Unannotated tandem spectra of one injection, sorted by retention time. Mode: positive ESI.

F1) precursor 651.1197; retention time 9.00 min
{81.030[39.5]; 99.080[49.9]; 117.090[100.0]; 137.106[43.2]; 175.133[88.5]; 233.173[50.1]; 243.160[40.6]; 267.177[40.6]; 389.250[52.7]; 402.257[43.5]; 438.284[41.8]; 447.298[39.5]; 648.093[91.1]; 648.423[53.0]}

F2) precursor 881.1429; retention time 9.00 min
{87.045[34.4]; 99.079[21.7]; 101.097[29.6]; 108.084[46.9]; 115.074[36.9]; 117.090[56.8]; 157.122[27.9]; 166.127[41.6]; 175.132[100.0]; 204.154[29.7]; 233.175[99.9]; 262.197[54.0]; 291.216[48.6]; 349.260[36.9]}

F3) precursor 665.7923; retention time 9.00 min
{81.030[37.5]; 101.097[38.6]; 115.075[40.8]; 117.089[100.0]; 137.105[42.7]; 233.177[49.0]; 247.830[39.5]; 257.834[43.0]; 389.251[37.8]; 419.254[38.4]; 438.285[51.2]; 505.334[48.8]; 663.450[54.0]; 663.771[47.4]}

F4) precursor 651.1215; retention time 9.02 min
{81.032[34.2]; 99.080[70.5]; 108.085[35.5]; 115.076[47.3]; 117.090[100.0]; 175.133[89.2]; 233.175[96.5]; 247.828[45.6]; 273.187[47.3]; 424.778[34.5]; 447.293[42.4]; 482.313[44.1]; 648.097[49.8]; 648.429[42.4]}

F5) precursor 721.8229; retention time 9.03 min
{101.097[3.0]; 115.076[3.1]; 117.093[5.2]; 157.122[4.4]; 165.105[3.3]; 173.098[3.2]; 175.133[7.7]; 419.261[3.3]; 447.293[3.3]; 563.369[3.3]; 719.480[3.0]; 719.832[3.1]; 720.165[6.1]; 721.818[100.0]}

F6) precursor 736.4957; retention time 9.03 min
{99.081[3.3]; 115.074[6.5]; 117.089[7.0]; 157.119[4.0]; 175.124[3.8]; 233.174[3.1]; 489.296[4.2]; 682.795[3.7]; 706.500[3.5]; 721.471[3.5]; 733.528[3.9]; 734.507[7.6]; 734.842[9.6]; 736.494[100.0]}

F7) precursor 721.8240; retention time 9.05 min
{87.044[2.9]; 99.080[6.8]; 108.087[4.9]; 117.092[7.0]; 161.118[3.0]; 166.130[3.3]; 175.130[5.0]; 233.177[3.3]; 244.168[3.1]; 711.456[3.2]; 717.492[2.8]; 717.814[3.7]; 719.491[3.4]; 721.817[100.0]}

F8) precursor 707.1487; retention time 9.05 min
{87.045[5.0]; 99.078[4.6]; 103.075[4.0]; 108.087[10.3]; 157.117[4.3]; 166.125[5.2]; 175.131[9.6]; 233.177[9.7]; 273.185[4.7]; 293.207[4.0]; 349.262[4.3]; 705.478[10.3]; 705.545[5.0]; 707.142[100.0]}

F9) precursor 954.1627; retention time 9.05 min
{103.075[2.9]; 115.078[4.0]; 117.090[4.8]; 157.123[2.7]; 161.120[2.4]; 175.132[3.6]; 233.175[4.8]; 795.539[2.7]; 902.117[4.3]; 951.195[3.8]; 951.683[4.4]; 952.162[3.2]; 952.650[17.1]; 954.158[100.0]}

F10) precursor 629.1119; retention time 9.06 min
{99.077[39.8]; 101.060[47.8]; 108.085[58.3]; 115.072[50.4]; 117.090[100.0]; 137.106[48.9]; 157.128[52.5]; 166.128[52.5]; 175.134[92.4]; 195.809[43.8]; 215.156[75.0]; 433.274[42.4]; 447.293[71.4]; 505.334[42.4]}

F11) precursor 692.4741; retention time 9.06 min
{99.078[6.9]; 108.084[5.3]; 117.092[13.1]; 137.106[6.5]; 166.130[7.6]; 233.171[6.1]; 419.256[6.0]; 447.298[4.7]; 505.342[5.3]; 545.371[5.8]; 679.462[6.1]; 688.801[5.5]; 689.512[7.3]; 692.467[100.0]}

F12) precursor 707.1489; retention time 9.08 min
{108.084[5.5]; 115.074[3.1]; 117.090[12.9]; 137.106[5.2]; 166.127[3.8]; 175.131[9.3]; 186.122[2.5]; 215.147[3.2]; 224.169[2.6]; 233.178[5.3]; 704.477[2.5]; 705.155[3.3]; 705.497[7.1]; 707.144[100.0]}

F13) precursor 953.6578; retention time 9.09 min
{115.074[1.5]; 117.088[3.7]; 166.125[1.7]; 233.171[1.4]; 262.191[1.3]; 389.252[1.3]; 407.304[1.5]; 563.380[1.2]; 665.446[1.2]; 839.582[1.3]; 897.605[1.4]; 951.177[4.1]; 951.676[4.4]; 953.658[100.0]}

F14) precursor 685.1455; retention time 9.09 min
{115.076[63.3]; 117.093[82.9]; 137.105[60.8]; 157.118[40.2]; 175.131[48.6]; 233.175[61.2]; 402.260[40.9]; 460.297[32.2]; 549.364[38.8]; 682.114[77.6]; 682.456[100.0]; 682.787[76.9]; 683.115[43.7]; 683.481[52.4]}

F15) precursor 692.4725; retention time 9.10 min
{87.042[3.5]; 99.081[5.1]; 101.094[4.5]; 108.086[6.4]; 117.091[10.4]; 137.105[6.7]; 166.126[5.1]; 175.133[7.6]; 190.901[3.5]; 195.149[4.1]; 233.175[8.7]; 505.334[3.3]; 690.474[4.9]; 692.466[100.0]}

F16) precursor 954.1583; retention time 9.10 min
{99.080[1.2]; 115.078[1.1]; 117.090[2.4]; 175.132[1.8]; 360.248[1.6]; 505.338[1.7]; 563.388[2.7]; 679.475[1.3]; 795.559[1.5]; 951.173[3.2]; 951.686[2.7]; 952.174[3.0]; 952.648[8.6]; 954.158[100.0]}

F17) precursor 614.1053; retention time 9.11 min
{87.042[42.2]; 108.084[79.7]; 115.075[48.6]; 117.090[100.0]; 137.107[69.8]; 157.121[45.1]; 175.132[45.7]; 195.146[42.5]; 206.136[50.8]; 215.149[46.0]; 233.173[58.7]; 447.292[83.5]; 610.412[74.0]; 610.742[69.5]}

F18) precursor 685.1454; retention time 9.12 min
{99.079[45.3]; 108.085[51.8]; 117.091[68.4]; 157.122[35.3]; 175.135[76.6]; 351.248[39.9]; 389.251[36.0]; 424.267[35.6]; 503.322[46.0]; 504.830[36.7]; 628.753[62.6]; 629.087[68.7]; 682.446[82.7]; 682.792[100.0]}

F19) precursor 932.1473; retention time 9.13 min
{99.080[2.6]; 117.088[1.7]; 175.132[5.0]; 233.172[4.7]; 320.239[1.6]; 505.326[2.1]; 679.451[2.0]; 735.467[1.7]; 795.546[1.6]; 929.165[3.2]; 929.666[5.5]; 930.162[4.1]; 930.631[23.9]; 932.144[100.0]}

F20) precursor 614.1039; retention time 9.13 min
{99.079[86.6]; 108.086[100.0]; 115.076[64.5]; 117.090[82.0]; 137.106[69.6]; 166.129[44.6]; 175.133[80.1]; 186.125[51.6]; 195.148[63.7]; 195.807[40.9]; 215.152[61.0]; 233.176[59.1]; 447.292[63.2]; 505.335[38.7]}

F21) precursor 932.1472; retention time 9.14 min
{99.080[1.7]; 117.090[4.0]; 157.122[2.2]; 175.132[3.2]; 204.154[2.1]; 226.168[1.6]; 233.173[2.6]; 291.214[1.9]; 621.421[1.5]; 929.163[5.2]; 929.667[4.6]; 930.146[3.1]; 930.637[19.1]; 932.145[100.0]}

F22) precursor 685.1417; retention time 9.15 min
{108.084[36.8]; 117.090[100.0]; 166.125[45.9]; 175.131[81.4]; 186.125[45.3]; 233.174[59.8]; 247.831[44.0]; 388.243[34.6]; 628.759[52.2]; 629.095[35.2]; 629.431[50.0]; 682.120[61.3]; 682.458[50.9]; 683.473[50.3]}

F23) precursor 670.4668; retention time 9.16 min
{81.032[31.3]; 99.080[49.0]; 101.097[40.7]; 117.090[100.0]; 175.132[72.6]; 233.175[57.3]; 247.830[38.5]; 267.175[38.2]; 273.184[30.5]; 277.180[30.7]; 431.279[43.2]; 667.440[68.2]; 667.773[77.0]; 668.441[45.4]}

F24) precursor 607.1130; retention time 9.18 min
{87.044[12.6]; 99.078[15.0]; 108.084[36.8]; 115.074[10.9]; 117.091[100.0]; 137.108[34.0]; 157.123[23.8]; 166.129[28.4]; 175.133[33.2]; 195.148[12.1]; 204.157[16.6]; 233.174[37.7]; 291.213[19.2]; 425.319[11.4]}

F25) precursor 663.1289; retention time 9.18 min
{99.080[87.2]; 101.095[48.6]; 108.085[95.8]; 115.075[38.4]; 117.092[100.0]; 137.106[79.4]; 157.122[38.4]; 166.125[63.1]; 175.132[67.5]; 195.150[55.4]; 215.149[78.8]; 233.176[59.8]; 659.450[45.0]; 661.462[52.5]}

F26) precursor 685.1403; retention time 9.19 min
{99.081[36.3]; 115.073[32.2]; 117.090[100.0]; 157.122[52.0]; 247.827[23.4]; 389.254[27.3]; 438.290[26.2]; 505.330[30.1]; 628.748[29.9]; 629.092[48.0]; 629.431[36.5]; 682.121[25.4]; 683.480[33.1]; 683.543[26.2]}

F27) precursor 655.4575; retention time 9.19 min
{108.085[56.8]; 115.075[58.1]; 117.092[100.0]; 157.120[40.3]; 166.124[38.1]; 175.133[66.4]; 247.828[45.7]; 267.178[60.6]; 389.247[43.2]; 447.293[44.8]; 505.333[37.5]; 652.770[72.1]; 653.093[72.1]; 653.434[42.8]}

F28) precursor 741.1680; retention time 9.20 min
{99.080[3.8]; 101.098[5.1]; 108.086[4.5]; 117.091[4.8]; 157.121[3.7]; 175.133[4.2]; 215.147[3.7]; 233.173[7.1]; 429.286[3.6]; 692.128[4.7]; 737.498[6.6]; 739.183[5.6]; 739.502[5.1]; 741.162[100.0]}

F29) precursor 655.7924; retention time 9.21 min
{101.095[30.1]; 115.074[55.9]; 117.090[100.0]; 175.131[77.7]; 233.177[39.7]; 247.828[41.6]; 267.176[32.4]; 281.853[34.0]; 389.254[39.9]; 431.277[33.8]; 467.309[30.5]; 652.763[37.8]; 653.099[37.3]; 653.426[46.7]}

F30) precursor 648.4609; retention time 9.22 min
{81.032[40.6]; 99.080[75.9]; 101.079[36.4]; 108.086[71.7]; 117.089[56.7]; 157.123[100.0]; 166.130[39.1]; 175.132[33.7]; 233.182[41.8]; 447.293[41.0]; 561.365[31.8]; 563.377[39.5]; 588.061[33.7]; 644.769[72.8]}

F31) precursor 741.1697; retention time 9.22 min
{99.081[5.9]; 117.093[8.0]; 133.085[6.2]; 175.131[4.2]; 233.176[7.7]; 621.412[4.2]; 677.448[4.2]; 692.144[4.9]; 737.160[3.9]; 737.529[3.8]; 737.816[4.0]; 739.179[9.7]; 739.505[3.9]; 741.164[100.0]}

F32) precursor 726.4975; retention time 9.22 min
{89.058[4.6]; 115.075[4.9]; 117.089[8.7]; 161.118[6.1]; 166.128[4.5]; 175.133[7.1]; 272.171[3.6]; 305.868[3.8]; 672.451[3.7]; 691.464[3.7]; 722.815[6.8]; 723.126[4.1]; 723.169[3.7]; 726.492[100.0]}

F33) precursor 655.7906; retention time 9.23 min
{81.031[30.0]; 99.079[31.1]; 108.087[33.4]; 115.075[31.1]; 117.090[100.0]; 137.105[29.7]; 175.131[44.3]; 233.178[47.0]; 247.830[26.0]; 431.281[23.2]; 505.338[24.1]; 652.771[43.3]; 653.102[33.4]; 653.440[29.3]}

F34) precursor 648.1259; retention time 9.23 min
{108.087[71.3]; 115.073[38.6]; 117.089[98.2]; 137.106[37.2]; 166.127[71.5]; 175.131[50.8]; 195.150[53.7]; 195.805[54.3]; 273.192[34.0]; 505.331[29.8]; 563.375[48.4]; 628.764[36.7]; 644.439[100.0]; 644.773[67.0]}

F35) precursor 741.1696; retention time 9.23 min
{108.086[3.6]; 117.092[5.3]; 175.134[5.6]; 186.125[3.6]; 215.143[5.0]; 233.174[8.4]; 243.158[3.7]; 291.214[3.4]; 389.249[3.4]; 533.341[3.6]; 687.118[3.5]; 737.508[3.3]; 739.522[9.0]; 741.164[100.0]}

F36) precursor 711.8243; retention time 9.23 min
{99.079[13.3]; 108.085[12.0]; 117.094[17.9]; 186.127[11.8]; 234.183[9.0]; 302.212[10.7]; 549.361[9.6]; 621.419[8.8]; 692.456[9.7]; 707.804[17.7]; 708.145[22.2]; 708.473[15.2]; 709.489[11.5]; 711.814[100.0]}

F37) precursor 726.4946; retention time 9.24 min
{89.059[4.4]; 117.091[7.3]; 137.107[4.8]; 191.130[3.9]; 233.174[6.1]; 291.218[4.4]; 375.236[4.5]; 621.415[6.7]; 667.775[3.9]; 677.446[4.5]; 685.436[4.4]; 722.479[4.7]; 724.833[4.0]; 726.490[100.0]}

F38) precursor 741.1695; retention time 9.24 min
{99.078[2.8]; 117.091[5.3]; 157.122[3.4]; 175.133[4.4]; 262.193[3.0]; 446.285[3.5]; 487.321[3.0]; 687.453[3.2]; 701.211[2.8]; 737.166[4.8]; 737.498[5.7]; 738.501[3.6]; 739.174[5.1]; 741.166[100.0]}

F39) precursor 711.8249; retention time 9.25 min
{99.080[6.9]; 101.079[6.4]; 108.085[12.9]; 117.092[10.9]; 137.107[6.9]; 157.123[9.2]; 166.126[7.3]; 175.132[8.3]; 215.148[8.5]; 233.172[13.6]; 707.815[10.9]; 708.158[7.8]; 709.825[9.5]; 711.816[100.0]}

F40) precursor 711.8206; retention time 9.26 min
{81.031[6.2]; 108.087[4.2]; 115.073[5.3]; 117.090[16.8]; 175.133[10.2]; 224.160[4.1]; 233.174[7.0]; 433.282[5.4]; 447.292[4.7]; 667.434[4.7]; 707.810[7.5]; 708.140[6.9]; 708.484[4.1]; 711.815[100.0]}

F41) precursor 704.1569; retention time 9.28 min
{99.081[36.5]; 108.085[41.3]; 117.090[100.0]; 161.117[28.5]; 175.134[33.3]; 186.125[23.7]; 233.173[25.1]; 305.873[21.1]; 453.791[21.6]; 648.111[29.6]; 701.471[60.5]; 701.797[61.9]; 702.135[45.1]; 702.480[31.7]}

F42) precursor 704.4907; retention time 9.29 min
{117.090[75.9]; 137.105[34.5]; 175.134[31.0]; 389.251[35.1]; 475.302[37.5]; 496.325[37.5]; 569.382[28.9]; 648.098[38.4]; 648.435[29.5]; 648.774[36.3]; 701.464[57.4]; 701.802[100.0]; 702.128[68.5]; 702.470[38.4]}

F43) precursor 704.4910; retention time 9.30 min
{81.031[48.5]; 117.088[100.0]; 133.085[28.1]; 175.131[74.2]; 233.178[57.6]; 252.161[28.5]; 402.261[35.3]; 621.415[32.5]; 648.110[59.3]; 648.438[69.8]; 649.106[45.1]; 701.475[32.2]; 701.800[47.1]; 702.127[52.9]}

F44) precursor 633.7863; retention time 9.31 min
{87.045[31.9]; 99.079[29.5]; 108.084[100.0]; 115.074[28.3]; 117.090[69.8]; 137.108[54.7]; 157.121[53.5]; 166.125[49.8]; 175.133[66.7]; 195.805[34.8]; 215.148[62.2]; 233.175[51.0]; 389.253[30.1]; 505.334[28.1]}

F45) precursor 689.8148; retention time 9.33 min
{99.079[35.3]; 108.083[45.2]; 117.090[100.0]; 157.119[30.7]; 175.132[62.3]; 233.172[66.0]; 331.204[34.0]; 395.258[35.7]; 447.289[52.3]; 549.361[39.0]; 686.788[88.8]; 687.133[65.6]; 687.458[97.1]; 687.787[44.4]}

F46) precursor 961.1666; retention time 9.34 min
{99.080[1.4]; 115.076[2.1]; 117.091[2.5]; 175.130[1.6]; 291.213[1.6]; 349.253[1.3]; 563.381[1.6]; 958.192[2.8]; 958.693[5.9]; 959.085[1.3]; 959.177[4.1]; 959.264[1.2]; 959.654[16.6]; 961.167[100.0]}

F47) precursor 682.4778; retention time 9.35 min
{99.081[74.7]; 101.097[48.4]; 108.086[96.7]; 115.075[79.3]; 117.092[100.0]; 137.105[56.6]; 157.122[51.3]; 175.132[85.2]; 195.148[50.3]; 215.147[48.0]; 233.173[69.4]; 505.332[47.4]; 678.794[58.6]; 679.449[77.0]}

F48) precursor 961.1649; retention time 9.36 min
{117.092[0.9]; 204.152[1.1]; 389.255[1.0]; 447.289[1.1]; 505.339[1.6]; 563.373[1.8]; 621.410[1.3]; 737.502[1.0]; 956.651[1.1]; 958.184[2.7]; 958.690[2.5]; 959.201[2.3]; 959.653[12.0]; 961.166[100.0]}

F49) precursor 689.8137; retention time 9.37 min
{99.080[42.8]; 108.085[33.6]; 115.073[25.4]; 117.089[94.3]; 175.133[100.0]; 233.173[31.7]; 244.164[30.2]; 281.854[32.5]; 395.255[42.8]; 482.308[37.3]; 686.790[29.8]; 687.127[66.4]; 687.463[36.9]; 687.786[49.3]}

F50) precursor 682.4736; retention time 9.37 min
{87.044[5.1]; 108.088[9.9]; 115.074[11.5]; 117.089[7.5]; 137.103[5.5]; 166.128[9.3]; 186.125[5.1]; 447.294[7.4]; 505.338[5.6]; 662.779[8.7]; 663.119[6.4]; 678.791[5.4]; 679.459[7.9]; 682.464[100.0]}

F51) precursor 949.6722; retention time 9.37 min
{115.073[43.0]; 117.089[52.9]; 244.166[42.5]; 389.249[46.6]; 447.298[75.2]; 563.381[54.2]; 621.420[50.1]; 679.458[100.0]; 737.492[43.7]; 795.546[54.2]; 853.590[44.5]; 945.641[81.8]; 946.145[82.4]; 946.642[51.2]}

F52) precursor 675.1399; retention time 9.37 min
{81.029[25.6]; 101.097[27.2]; 108.086[27.2]; 115.075[38.2]; 117.090[89.1]; 137.107[24.8]; 175.132[52.1]; 233.175[61.9]; 247.829[41.7]; 267.176[25.3]; 672.111[58.6]; 672.444[100.0]; 672.784[74.4]; 673.114[52.3]}

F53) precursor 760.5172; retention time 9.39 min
{87.045[11.0]; 108.084[7.2]; 115.076[4.4]; 117.092[16.9]; 137.104[5.3]; 175.134[10.2]; 389.236[4.4]; 706.812[4.7]; 756.519[9.5]; 757.025[21.8]; 757.176[5.1]; 757.544[13.4]; 758.035[14.2]; 760.512[100.0]}

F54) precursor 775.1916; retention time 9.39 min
{99.078[5.5]; 175.132[4.1]; 186.122[4.4]; 215.161[5.8]; 233.167[5.0]; 262.253[6.6]; 449.279[4.6]; 696.797[4.2]; 721.157[5.1]; 771.173[5.7]; 772.619[4.2]; 773.193[4.8]; 773.534[11.9]; 775.190[100.0]}

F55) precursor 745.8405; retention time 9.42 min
{108.085[4.2]; 115.074[4.9]; 117.093[6.2]; 157.120[3.9]; 166.128[4.3]; 175.132[4.9]; 224.170[4.3]; 264.185[5.7]; 273.190[7.1]; 291.220[6.1]; 741.845[4.2]; 742.034[6.8]; 742.164[9.7]; 745.836[100.0]}

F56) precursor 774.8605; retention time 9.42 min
{108.084[5.6]; 117.091[7.9]; 157.121[5.7]; 233.175[9.0]; 262.256[5.0]; 424.269[4.6]; 433.287[5.0]; 475.303[4.6]; 679.469[4.8]; 690.477[4.9]; 770.853[5.2]; 771.155[5.2]; 773.197[11.6]; 774.856[100.0]}

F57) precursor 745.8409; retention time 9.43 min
{117.090[9.4]; 137.106[7.6]; 166.125[8.5]; 233.175[6.0]; 255.153[3.8]; 291.229[4.3]; 741.160[4.1]; 741.832[6.1]; 742.170[6.8]; 742.508[10.0]; 742.842[4.3]; 743.509[3.8]; 744.180[5.8]; 745.839[100.0]}

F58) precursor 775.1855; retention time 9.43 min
{99.082[9.6]; 108.084[4.4]; 117.087[7.3]; 173.160[5.6]; 175.132[6.0]; 195.148[4.6]; 233.172[4.7]; 262.256[6.0]; 548.365[4.5]; 751.008[4.3]; 771.179[5.2]; 773.204[9.6]; 773.556[5.8]; 775.189[100.0]}

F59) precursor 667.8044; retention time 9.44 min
{108.086[34.2]; 115.074[29.5]; 117.090[100.0]; 137.105[52.0]; 175.134[59.2]; 186.124[28.6]; 195.147[29.5]; 195.805[31.0]; 215.149[40.8]; 233.174[49.5]; 505.336[39.5]; 563.371[32.2]; 621.417[29.0]; 664.120[40.8]}

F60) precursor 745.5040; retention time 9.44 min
{108.085[4.3]; 117.090[10.4]; 175.129[5.9]; 186.128[4.5]; 215.149[7.9]; 233.177[4.6]; 447.298[4.4]; 682.120[4.4]; 692.457[5.5]; 741.500[8.9]; 741.839[11.2]; 742.017[4.2]; 742.164[7.4]; 745.502[100.0]}

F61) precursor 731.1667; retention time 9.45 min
{81.031[6.2]; 99.078[5.8]; 108.087[4.7]; 117.091[7.6]; 133.084[5.2]; 157.123[5.5]; 175.137[9.5]; 186.121[4.2]; 447.290[4.5]; 727.490[6.9]; 727.832[5.3]; 729.179[5.3]; 729.524[6.0]; 731.160[100.0]}

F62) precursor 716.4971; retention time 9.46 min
{117.092[26.9]; 137.107[46.4]; 166.128[35.0]; 175.133[47.4]; 233.175[36.0]; 359.220[28.2]; 389.248[25.0]; 504.338[24.7]; 563.373[28.9]; 663.118[39.3]; 696.812[29.9]; 712.491[26.3]; 712.823[100.0]; 713.151[41.5]}

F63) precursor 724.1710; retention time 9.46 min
{99.081[34.4]; 117.090[73.8]; 157.122[38.9]; 175.133[31.7]; 186.121[37.1]; 292.217[33.5]; 424.273[44.3]; 667.453[64.7]; 668.484[39.8]; 720.811[95.9]; 721.144[100.0]; 721.478[38.9]; 721.815[48.4]; 722.154[48.4]}

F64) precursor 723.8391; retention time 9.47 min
{99.079[28.0]; 117.092[31.9]; 233.174[29.5]; 267.183[40.9]; 433.283[33.1]; 446.279[30.3]; 666.773[29.1]; 667.456[37.0]; 667.787[50.8]; 668.455[31.1]; 720.814[75.2]; 721.147[100.0]; 721.484[89.0]; 721.824[46.5]}

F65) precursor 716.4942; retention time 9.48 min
{81.032[6.1]; 99.079[10.8]; 101.095[10.5]; 108.086[7.2]; 117.090[11.6]; 157.118[9.2]; 166.127[9.1]; 175.132[10.5]; 195.805[6.8]; 371.242[6.3]; 663.121[10.3]; 712.487[17.0]; 712.822[19.6]; 716.488[100.0]}

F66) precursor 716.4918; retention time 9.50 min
{87.043[9.1]; 99.080[6.1]; 108.086[10.3]; 115.074[5.1]; 117.091[9.4]; 133.085[4.2]; 157.120[6.2]; 175.131[11.7]; 215.146[4.5]; 335.216[4.8]; 410.262[5.3]; 712.497[6.2]; 712.812[11.3]; 716.487[100.0]}

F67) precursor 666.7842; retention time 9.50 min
{108.085[20.8]; 117.090[24.3]; 137.105[14.4]; 175.134[24.7]; 215.151[17.5]; 233.175[12.3]; 273.185[18.3]; 389.251[11.7]; 505.332[14.2]; 621.417[14.6]; 663.116[48.1]; 663.450[47.5]; 663.784[20.5]; 666.783[100.0]}

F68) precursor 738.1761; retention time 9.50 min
{81.033[29.0]; 101.098[27.7]; 117.089[28.0]; 157.123[33.0]; 380.245[32.7]; 497.311[26.2]; 533.348[31.8]; 682.132[100.0]; 682.464[88.5]; 682.790[49.5]; 683.135[35.5]; 735.487[53.6]; 735.823[25.9]; 736.164[43.3]}

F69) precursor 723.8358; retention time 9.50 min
{99.083[28.8]; 108.086[32.3]; 117.089[30.7]; 175.134[29.8]; 233.174[36.4]; 311.207[25.4]; 419.263[31.0]; 475.308[38.2]; 667.451[100.0]; 667.799[44.5]; 668.121[42.6]; 720.817[56.4]; 721.154[69.9]; 721.484[59.6]}

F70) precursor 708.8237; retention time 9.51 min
{115.075[63.7]; 117.090[73.4]; 157.123[38.2]; 175.137[51.7]; 257.172[29.2]; 273.184[33.7]; 301.201[43.1]; 447.297[34.1]; 505.336[31.1]; 563.376[41.2]; 682.806[37.5]; 706.134[75.6]; 706.474[100.0]; 706.807[73.0]}

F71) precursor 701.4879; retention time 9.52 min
{101.094[10.5]; 117.090[9.9]; 157.123[10.8]; 215.149[11.3]; 380.246[11.8]; 389.249[11.5]; 447.289[11.9]; 648.096[14.1]; 648.443[10.9]; 682.134[16.5]; 697.471[34.9]; 697.809[100.0]; 698.137[61.3]; 698.476[17.0]}

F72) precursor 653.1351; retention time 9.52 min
{81.032[34.4]; 108.085[100.0]; 115.076[37.1]; 117.090[78.6]; 137.106[34.0]; 166.127[36.8]; 175.133[60.4]; 185.117[29.1]; 195.801[25.5]; 215.151[26.1]; 233.172[29.5]; 273.190[32.9]; 389.247[26.0]; 649.443[39.7]}

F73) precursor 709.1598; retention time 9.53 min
{81.030[19.8]; 87.042[17.6]; 117.091[32.2]; 175.135[54.2]; 305.875[24.0]; 313.204[18.2]; 410.280[17.9]; 424.270[28.4]; 447.290[27.5]; 496.332[20.7]; 548.368[22.9]; 706.134[100.0]; 706.475[59.8]; 706.804[41.9]}

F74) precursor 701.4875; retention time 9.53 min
{117.090[20.9]; 157.120[9.3]; 175.133[10.7]; 186.129[8.9]; 447.285[10.0]; 561.362[11.3]; 648.109[14.0]; 667.449[14.7]; 682.130[9.7]; 697.472[24.6]; 697.804[91.8]; 697.850[11.3]; 698.147[39.7]; 701.478[100.0]}

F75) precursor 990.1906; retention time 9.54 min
{103.075[1.6]; 117.089[1.8]; 389.249[2.1]; 447.301[1.7]; 505.339[1.6]; 563.374[2.4]; 679.472[2.4]; 909.631[1.6]; 967.644[1.8]; 987.209[3.9]; 987.693[2.8]; 988.222[1.8]; 988.679[12.2]; 990.186[100.0]}

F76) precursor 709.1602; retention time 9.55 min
{99.079[35.7]; 101.097[26.9]; 115.072[31.2]; 117.091[48.3]; 257.832[30.0]; 281.854[26.6]; 447.295[27.1]; 453.293[29.8]; 482.309[33.2]; 482.815[35.9]; 706.138[89.8]; 706.473[100.0]; 706.806[53.3]; 707.139[27.1]}

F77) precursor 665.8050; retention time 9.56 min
{99.082[65.6]; 108.086[57.7]; 117.091[100.0]; 166.128[60.9]; 175.133[70.0]; 215.150[53.4]; 233.176[68.4]; 305.871[60.9]; 447.297[62.1]; 563.374[58.1]; 662.473[51.0]; 662.785[95.7]; 663.114[68.8]; 663.453[74.7]}

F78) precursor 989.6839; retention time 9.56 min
{175.133[1.6]; 233.175[2.8]; 292.210[1.2]; 505.337[1.9]; 561.369[1.6]; 679.455[1.8]; 686.107[1.2]; 854.608[1.2]; 869.166[1.4]; 872.537[1.2]; 970.621[1.3]; 987.211[3.3]; 987.718[4.2]; 989.683[100.0]}

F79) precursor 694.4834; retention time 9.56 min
{99.082[30.0]; 117.092[60.4]; 175.130[39.3]; 186.118[25.0]; 447.291[23.7]; 496.330[24.7]; 505.333[23.7]; 621.423[24.7]; 667.790[31.0]; 691.462[100.0]; 691.800[52.0]; 692.136[67.7]; 692.470[66.4]; 692.949[29.3]}

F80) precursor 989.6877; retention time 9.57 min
{117.090[1.4]; 345.222[1.2]; 621.409[1.2]; 622.394[1.3]; 670.991[1.2]; 765.186[1.3]; 765.246[1.2]; 795.509[1.2]; 910.361[1.5]; 911.623[1.3]; 980.964[1.4]; 987.214[1.9]; 987.697[2.5]; 989.687[100.0]}

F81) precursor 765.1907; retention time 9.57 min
{81.034[6.6]; 115.075[9.4]; 117.094[21.8]; 157.120[6.5]; 711.487[11.1]; 716.150[6.8]; 745.502[8.4]; 746.177[6.7]; 761.185[19.6]; 761.524[19.2]; 761.863[7.2]; 763.491[10.1]; 763.534[10.8]; 765.185[100.0]}

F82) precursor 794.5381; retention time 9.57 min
{115.077[4.9]; 117.091[8.5]; 175.131[5.6]; 621.420[6.1]; 715.465[5.2]; 735.489[6.7]; 740.139[4.2]; 740.825[5.4]; 771.533[4.6]; 790.546[5.4]; 790.865[7.4]; 792.556[11.9]; 792.884[7.7]; 794.533[100.0]}

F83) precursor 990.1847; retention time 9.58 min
{117.088[1.6]; 244.167[1.3]; 291.218[1.1]; 448.305[1.2]; 679.462[1.5]; 738.508[1.9]; 793.524[1.1]; 853.587[1.1]; 987.204[3.8]; 987.649[1.2]; 987.710[4.0]; 988.204[4.2]; 988.677[10.7]; 990.187[100.0]}

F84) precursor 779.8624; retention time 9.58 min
{99.080[9.4]; 115.075[9.0]; 117.092[8.9]; 505.333[6.8]; 561.411[6.0]; 667.452[7.4]; 679.437[7.8]; 726.481[6.1]; 736.519[6.0]; 775.857[14.1]; 776.517[13.2]; 777.525[6.2]; 778.204[9.9]; 779.856[100.0]}

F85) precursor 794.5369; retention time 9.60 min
{166.135[5.9]; 173.152[7.0]; 175.135[6.8]; 327.229[5.9]; 410.262[6.5]; 668.449[4.8]; 716.487[7.1]; 746.491[5.5]; 790.188[7.3]; 790.829[6.3]; 791.504[5.7]; 792.545[7.0]; 792.888[12.2]; 794.532[100.0]}

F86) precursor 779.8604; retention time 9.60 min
{99.084[4.7]; 157.122[4.2]; 233.175[4.9]; 351.737[5.0]; 725.810[4.4]; 731.159[4.0]; 775.540[6.1]; 775.576[4.7]; 775.841[4.6]; 776.186[11.4]; 776.538[4.4]; 777.568[4.1]; 778.203[7.5]; 779.858[100.0]}

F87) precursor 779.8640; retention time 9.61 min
{117.089[5.3]; 175.134[8.8]; 186.125[7.1]; 206.143[4.7]; 467.306[5.1]; 554.366[5.9]; 725.494[6.5]; 775.865[8.4]; 776.167[4.8]; 776.522[5.0]; 776.551[6.0]; 777.036[5.0]; 777.557[5.9]; 779.861[100.0]}

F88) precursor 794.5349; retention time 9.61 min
{115.076[4.0]; 117.091[5.6]; 503.783[3.9]; 667.454[6.5]; 682.122[4.8]; 717.155[6.1]; 745.511[4.0]; 760.180[4.2]; 790.546[5.9]; 791.230[4.4]; 791.547[5.9]; 792.057[3.8]; 792.553[12.3]; 794.534[100.0]}

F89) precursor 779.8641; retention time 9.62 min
{99.079[7.0]; 115.076[6.1]; 117.090[7.4]; 175.132[4.3]; 233.176[4.5]; 380.255[4.4]; 563.371[2.8]; 730.833[3.2]; 775.532[3.0]; 776.190[3.3]; 776.514[2.8]; 777.871[10.8]; 778.195[3.9]; 779.859[100.0]}

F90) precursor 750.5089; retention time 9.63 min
{81.029[4.6]; 99.081[6.5]; 101.080[7.5]; 115.076[8.4]; 175.126[4.5]; 247.826[6.4]; 325.220[5.4]; 576.891[4.7]; 697.136[5.3]; 746.506[23.9]; 746.828[4.8]; 747.166[8.3]; 747.568[5.3]; 750.509[100.0]}

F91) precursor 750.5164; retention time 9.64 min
{99.081[5.4]; 101.099[5.5]; 175.131[4.7]; 186.122[6.8]; 253.847[4.6]; 697.124[4.5]; 731.157[11.6]; 746.458[5.1]; 746.513[10.7]; 746.840[14.4]; 747.518[7.9]; 748.831[4.6]; 748.878[4.5]; 750.508[100.0]}
